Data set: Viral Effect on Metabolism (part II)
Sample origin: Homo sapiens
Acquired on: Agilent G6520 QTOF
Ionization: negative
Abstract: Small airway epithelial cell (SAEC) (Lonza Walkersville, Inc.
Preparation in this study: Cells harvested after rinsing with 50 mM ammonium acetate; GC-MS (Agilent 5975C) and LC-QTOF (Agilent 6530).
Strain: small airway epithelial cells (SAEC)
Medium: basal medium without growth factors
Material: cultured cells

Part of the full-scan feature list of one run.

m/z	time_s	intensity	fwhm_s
178.983	915	1.3e3	11
230.992	916	1.9e3	28
156.951	916	1.7e3	27
277.061	916	1.6e3	20
375.185	916	1.1e3	10
351.012	917	2.5e3	11
309.091	917	1.1e3	7
312.988	918	1.8e3	28
420.255	918	1.4e3	18
241.217	919	1.6e3	44
235.180	919	1.5e3	30
178.985	919	1.5e3	13
309.086	919	1.4e3	16
491.289	919	1.3e3	10
431.275	920	1.6e3	7
392.247	920	1.1e3	10
756.457	920	1.1e3	177
436.281	921	1.5e3	41
292.889	921	1.3e3	12
399.102	922	1.7e3	7
345.010	922	1.3e3	15
303.215	922	1.1e3	64
180.992	923	1.5e3	7
338.973	923	1.5e3	21
349.194	923	1.1e3	24
344.005	924	2.1e3	11
592.332	924	1.4e3	36
420.262	924	1.3e3	33
610.352	924	1.2e3	21
275.107	925	2.3e3	13
261.130	925	2.1e3	7
344.009	925	2.0e3	7
186.975	925	1.4e3	31
650.422	925	1.2e3	28
317.229	925	1.1e3	10
490.299	926	1.8e3	47
462.281	926	1.6e3	20
211.061	926	1.4e3	5
392.242	926	1.3e3	50
564.344	926	1.3e3	30
301.235	926	1.2e3	12
637.360	926	1.1e3	20
288.975	927	1.7e3	19
210.918	927	1.5e3	40
415.275	927	1.4e3	36
286.102	927	1.4e3	59
457.284	927	1.2e3	17
624.406	928	2.3e3	179
156.947	928	2.0e3	22
161.046	928	1.7e3	10
361.190	928	1.6e3	159
511.302	928	1.5e3	20
291.214	928	1.4e3	70
217.101	928	1.3e3	29
111.009	928	1.2e3	8
191.053	928	1.2e3	10
499.289	928	1.1e3	18
423.274	929	2.0e3	140
173.079	929	1.9e3	19
287.223	929	1.5e3	17
345.005	929	1.3e3	7
194.986	929	1.2e3	15
235.109	929	1.2e3	16
375.182	931	1.2e3	9
321.202	931	1.2e3	31
187.098	933	2.2e3	15
406.253	933	1.3e3	14
194.982	935	1.4e3	7
195.036	935	1.3e3	10
474.290	937	1.2e3	15
170.972	938	2.1e3	10
273.021	938	1.5e3	9
136.985	939	2.1e3	11
147.031	939	2.0e3	24
99.009	939	1.9e3	11
241.218	939	1.4e3	44
274.024	939	1.3e3	5
287.053	940	1.5e3	5
724.054	940	1.3e3	9
152.045	940	1.1e3	16
583.353	941	1.7e3	26
271.084	941	1.6e3	12
275.105	941	1.3e3	18
314.968	941	1.2e3	8
269.247	941	1.1e3	34
337.233	941	1.1e3	39
267.036	942	1.3e3	14
367.087	942	1.2e3	16
564.051	942	1.1e3	8
712.134	943	2.2e3	16
363.033	943	2.0e3	6
144.992	943	1.7e3	13
281.248	943	1.3e3	172
540.052	943	1.2e3	17
369.020	943	1.1e3	5
680.107	944	1.8e3	22
718.120	944	1.3e3	10
347.006	944	1.3e3	11
223.046	944	1.2e3	15
446.282	944	1.1e3	11
481.010	945	2.4e3	8
812.143	945	2.1e3	10
270.967	945	2.1e3	6
179.018	945	1.7e3	10
232.982	945	1.5e3	9
156.948	945	1.2e3	15
460.311	946	1.3e3	25
463.297	947	2.4e3	15
129.020	947	1.4e3	11
163.028	947	1.3e3	16
511.310	948	1.2e3	5
527.000	948	1.2e3	9
306.992	949	2.5e3	14
78.960	951	2.4e3	17
190.974	952	2.2e3	11
1082.144	952	1.7e3	4
348.558	952	1.6e3	13
267.038	952	1.5e3	7
547.054	952	1.3e3	8
247.051	953	2.5e3	8
264.039	953	2.2e3	10
1096.170	953	1.9e3	11
697.115	953	1.9e3	10
1075.192	953	1.8e3	11
736.083	953	1.8e3	14
390.042	953	1.3e3	14
844.086	953	1.2e3	18
195.032	953	1.2e3	12
145.016	954	2.5e3	14
1044.178	954	2.3e3	9
168.991	954	2.1e3	19
587.020	954	1.9e3	10
658.100	954	1.6e3	9
300.978	954	1.5e3	11
225.077	954	1.3e3	27
1088.144	954	1.1e3	11
309.012	955	2.1e3	9
414.978	955	1.8e3	11
242.007	955	1.6e3	14
1153.222	955	1.2e3	9
1112.143	955	1.1e3	11
601.051	955	1.1e3	11
587.092	956	1.6e3	9
828.113	956	1.5e3	18
444.983	956	1.1e3	14
271.082	957	1.9e3	92
341.043	957	1.3e3	6
466.029	957	1.3e3	8
220.984	957	1.2e3	20
408.982	958	1.9e3	10
143.036	958	1.2e3	6
290.967	958	1.2e3	6
195.035	958	1.1e3	22
134.916	959	1.8e3	10
88.989	959	1.6e3	8
824.109	959	1.4e3	18
363.024	960	2.1e3	5
330.988	960	1.4e3	21
920.071	960	1.2e3	9
130.994	961	1.8e3	23
171.067	961	1.6e3	15
198.954	961	1.3e3	25
297.207	961	1.2e3	15
419.048	962	1.2e3	9
411.022	962	1.1e3	6
405.033	963	1.7e3	5
800.142	964	2.1e3	10
453.081	964	1.9e3	11
275.107	964	1.8e3	27
686.096	964	1.6e3	10
270.937	965	1.5e3	9
291.101	966	1.2e3	13
156.948	967	1.4e3	16
464.298	967	1.1e3	30
287.224	968	1.2e3	24
273.240	968	1.2e3	35
225.076	968	1.2e3	7
230.992	969	1.3e3	27
511.304	969	1.2e3	9
462.287	969	1.2e3	13
457.290	969	1.2e3	114
603.348	970	1.2e3	30
487.283	971	1.6e3	29
436.279	971	1.3e3	9
361.190	971	1.1e3	27
584.340	971	1.1e3	45
420.263	973	1.3e3	27
419.273	976	1.5e3	49
122.133	980	1.5e3	19
369.033	981	1.8e3	5
254.011	981	1.7e3	12
489.292	981	1.5e3	6
143.012	983	2.0e3	15
241.217	984	1.5e3	107
430.249	988	1.2e3	52
492.330	988	1.1e3	8
375.185	989	1.3e3	24
162.893	989	1.2e3	10
564.346	991	1.5e3	113
565.330	991	1.3e3	11
389.268	991	1.2e3	26
592.331	991	1.2e3	36
240.870	991	1.2e3	11
230.995	991	1.1e3	9
477.329	992	1.8e3	43
419.272	993	2.0e3	38
489.296	993	1.8e3	13
517.284	993	1.2e3	33
287.223	994	1.5e3	43
462.285	994	1.2e3	13
375.178	994	1.1e3	6
133.000	995	2.1e3	22
474.284	995	1.5e3	50
610.352	996	1.1e3	55
303.218	997	1.3e3	9
451.312	997	1.2e3	59
186.995	999	2.2e3	7
263.036	999	1.4e3	47
299.220	999	1.1e3	32
505.267	1002	1.5e3	28
78.960	1002	1.2e3	18
263.105	1002	1.1e3	32
323.040	1004	2.4e3	11
291.031	1004	2.1e3	20
531.272	1004	2.1e3	20
523.270	1004	1.2e3	21
446.276	1004	1.1e3	33
230.987	1005	1.5e3	18
549.284	1006	1.1e3	29
181.009	1007	2.3e3	14
227.202	1008	2.5e3	70
253.217	1008	1.8e3	65
234.917	1008	1.6e3	12
957.968	1008	1.2e3	6
337.233	1008	1.1e3	49
436.282	1009	1.3e3	45
137.026	1009	1.3e3	13
235.180	1009	1.2e3	50
635.361	1009	1.1e3	46
446.271	1009	1.1e3	7
234.920	1010	1.1e3	19
423.322	1012	1.5e3	38
195.036	1012	1.4e3	31
514.294	1012	1.2e3	18
414.255	1013	1.8e3	17
186.994	1013	1.7e3	8
635.356	1013	1.3e3	9
436.286	1014	1.4e3	62
490.305	1014	1.4e3	36
321.198	1014	1.1e3	40
489.285	1015	2.1e3	12
205.054	1016	1.8e3	86
404.233	1016	1.5e3	120
263.036	1017	1.3e3	14
635.364	1017	1.2e3	8
446.276	1018	1.3e3	22
538.330	1018	1.3e3	14
502.349	1018	1.1e3	22
475.303	1019	2.1e3	27
460.305	1019	1.7e3	20
220.065	1019	1.4e3	34
130.992	1020	1.3e3	22
490.301	1020	1.2e3	10
511.303	1021	1.2e3	35
210.914	1022	1.2e3	8
150.043	1024	1.4e3	11
747.089	1025	1.6e3	8
460.311	1025	1.6e3	5
406.013	1025	1.4e3	9
421.997	1025	1.3e3	8
537.341	1027	1.3e3	18
423.282	1028	2.1e3	13
419.265	1030	1.5e3	6
116.929	1031	1.6e3	16
406.245	1032	1.5e3	13
225.076	1032	1.2e3	21
211.064	1032	1.1e3	50
423.321	1033	1.6e3	15
431.278	1033	1.3e3	6
650.421	1033	1.1e3	105
192.904	1033	1.1e3	26
133.000	1034	1.8e3	31
220.066	1034	1.7e3	39
488.287	1034	1.2e3	31
259.225	1034	1.1e3	65
287.221	1036	1.4e3	4
460.306	1038	1.6e3	51
207.200	1038	1.3e3	117
303.218	1038	1.2e3	12
312.987	1039	1.6e3	49
478.322	1039	1.3e3	7
621.356	1039	1.2e3	45
254.022	1039	1.2e3	66
492.330	1039	1.2e3	10
138.941	1040	2.1e3	107
361.191	1040	1.2e3	95
261.128	1041	1.5e3	114
263.039	1041	1.3e3	57
274.054	1041	1.2e3	38
202.054	1042	2.2e3	80
414.253	1042	2.0e3	68
429.264	1042	1.2e3	91
491.295	1043	1.2e3	8
291.105	1044	1.7e3	7
420.257	1044	1.3e3	17
365.110	1044	1.2e3	47
271.028	1045	2.3e3	11
232.178	1045	1.7e3	133
336.898	1045	1.5e3	76
291.100	1045	1.5e3	84
392.244	1045	1.3e3	114
502.342	1045	1.3e3	15
538.326	1045	1.2e3	43
583.350	1046	2.1e3	23
445.290	1046	1.7e3	105
490.303	1046	1.5e3	20
291.215	1047	2.2e3	134
478.314	1047	1.2e3	29
303.219	1048	1.2e3	31
318.149	1048	1.2e3	106
321.201	1048	1.1e3	42
293.178	1049	1.9e3	85
477.334	1049	1.8e3	8
592.333	1049	1.5e3	76
406.249	1049	1.5e3	39
234.920	1049	1.1e3	18
235.112	1049	1.1e3	28
180.998	1050	1.6e3	46
431.272	1050	1.4e3	23
417.270	1051	2.0e3	70
286.048	1051	1.4e3	73
436.285	1051	1.4e3	32
173.078	1051	1.2e3	81
451.306	1051	1.2e3	25
477.331	1052	2.3e3	81
448.271	1052	2.2e3	42
415.281	1052	1.7e3	29
186.979	1053	1.8e3	29
409.279	1053	1.7e3	129
514.301	1053	1.5e3	25
420.257	1053	1.3e3	9
485.263	1053	1.1e3	39
292.891	1054	1.9e3	49
474.284	1054	1.6e3	60
359.201	1054	1.6e3	118
262.075	1054	1.4e3	48
304.171	1055	2.5e3	97
351.095	1055	1.5e3	48
375.181	1055	1.4e3	50
303.214	1055	1.3e3	11
334.145	1055	1.3e3	83
635.360	1055	1.2e3	44
515.290	1055	1.2e3	17
192.903	1055	1.1e3	37
625.400	1056	1.5e3	135
462.287	1056	1.5e3	17
278.154	1056	1.4e3	90
287.227	1056	1.4e3	12
430.248	1056	1.2e3	18
233.924	1056	1.2e3	23
130.995	1056	1.2e3	22
603.346	1056	1.1e3	77
423.281	1057	2.4e3	24
446.271	1057	1.3e3	38
415.276	1057	1.2e3	26
436.280	1057	1.2e3	15
230.996	1057	1.2e3	7
475.300	1058	2.1e3	47
301.235	1058	1.6e3	84
431.277	1058	1.6e3	41
325.020	1058	1.4e3	38
511.299	1058	1.4e3	22
492.329	1058	1.3e3	5
210.916	1059	1.6e3	77
61.989	1059	1.5e3	36
273.241	1059	1.3e3	68
235.181	1060	1.3e3	49
130.993	1062	1.2e3	20
297.202	1063	1.7e3	115
334.956	1063	1.7e3	9
784.148	1063	1.4e3	21
286.101	1063	1.2e3	61
378.990	1064	1.7e3	12
230.989	1064	1.2e3	14
318.978	1065	2.0e3	6
334.952	1065	1.6e3	12
610.978	1065	1.5e3	7
423.323	1065	1.5e3	17
595.004	1065	1.3e3	9
225.077	1065	1.2e3	62
235.181	1065	1.2e3	18
299.219	1065	1.1e3	17
352.995	1066	1.7e3	11
374.979	1066	1.5e3	12
138.981	1067	1.3e3	12
365.233	1068	2.3e3	25
234.924	1068	1.2e3	34
133.001	1069	2.0e3	24
199.000	1069	1.8e3	13
489.282	1071	1.8e3	28
